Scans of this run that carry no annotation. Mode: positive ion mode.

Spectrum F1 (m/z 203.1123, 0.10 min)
dominant, above 50% of base peak: [82.999, 101.009, 143.055]
major, 15-50%: [128.954, 142.972, 143.017, 161.968]
minor, 4-15%: [59.065, 98.972, 101.950, 102.090, 102.125, 116.065, 123.066, 133.974, 143.081, 144.064, 162.008, 170.108, 173.116, 186.103, 186.122]

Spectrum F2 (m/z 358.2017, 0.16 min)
dominant, above 50% of base peak: [341.094]
major, 15-50%: [256.964]
minor, 4-15%: [358.200]
trace, below 4%: [229.039, 313.142]

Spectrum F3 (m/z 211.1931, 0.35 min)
dominant, above 50% of base peak: [88.110]
major, 15-50%: [88.073, 127.053]
minor, 4-15%: [98.981, 126.060, 151.068, 165.085, 169.093]
trace, below 4%: [149.053, 169.107, 193.122]

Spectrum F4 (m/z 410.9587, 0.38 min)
dominant, above 50% of base peak: [112.898, 114.892, 246.952, 247.074, 268.993, 270.828, 410.962]
major, 15-50%: [104.992, 136.937, 186.994, 231.101, 260.925, 262.923, 268.828, 276.905, 285.010, 312.842, 328.995, 329.022, 329.073, 329.110, 350.997]

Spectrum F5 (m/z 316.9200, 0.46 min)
dominant, above 50% of base peak: [136.940, 218.942, 299.136]
major, 15-50%: [196.952, 234.916, 316.918]
minor, 4-15%: [160.900, 197.082, 200.091, 213.110, 225.099, 226.111, 227.123, 240.126, 241.103, 256.970, 257.012, 271.141, 283.109, 284.118, 300.131]
trace, below 4%: [299.046]

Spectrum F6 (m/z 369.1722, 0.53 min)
dominant, above 50% of base peak: [369.174]
major, 15-50%: [105.070]
minor, 4-15%: [127.090, 157.097, 208.103, 249.117, 287.121, 287.151, 309.134, 333.272, 352.190]
trace, below 4%: [95.088, 119.055, 135.116, 197.131, 316.236]

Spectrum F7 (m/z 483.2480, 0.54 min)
dominant, above 50% of base peak: [483.253]
major, 15-50%: [198.125, 415.209]
minor, 4-15%: [69.045, 97.076, 119.084, 401.330, 409.171, 425.152]
trace, below 4%: [135.078, 363.182, 423.065, 423.194, 425.123, 430.283, 448.302, 448.350]

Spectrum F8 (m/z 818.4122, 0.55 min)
dominant, above 50% of base peak: [415.211]
major, 15-50%: [387.180, 404.206, 432.238, 818.410]
minor, 4-15%: [119.085, 281.138]

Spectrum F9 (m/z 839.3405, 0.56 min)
dominant, above 50% of base peak: [453.166]
major, 15-50%: [425.136]
minor, 4-15%: [839.340]

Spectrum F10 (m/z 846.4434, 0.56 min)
dominant, above 50% of base peak: [415.210]
major, 15-50%: [432.237, 846.440]
minor, 4-15%: [119.085, 135.080, 281.138]
trace, below 4%: [397.201]

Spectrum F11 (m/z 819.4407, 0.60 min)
dominant, above 50% of base peak: [415.211, 416.215, 433.241]
major, 15-50%: [119.086, 387.179, 388.183, 432.238]
minor, 4-15%: [120.089, 281.137, 404.206, 405.209]
trace, below 4%: [135.080, 282.141]

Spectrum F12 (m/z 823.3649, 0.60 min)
dominant, above 50% of base peak: [437.193]
major, 15-50%: [409.162, 823.365]

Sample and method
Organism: Homo sapiens
Study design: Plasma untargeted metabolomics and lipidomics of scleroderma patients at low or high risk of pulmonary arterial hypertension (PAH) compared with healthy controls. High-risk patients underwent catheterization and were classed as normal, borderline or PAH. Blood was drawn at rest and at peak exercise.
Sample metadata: method: reversed-phase LC-MS, positive mode, QTOF; clinical group: healthy control; treatment: rest; material: plasma
Data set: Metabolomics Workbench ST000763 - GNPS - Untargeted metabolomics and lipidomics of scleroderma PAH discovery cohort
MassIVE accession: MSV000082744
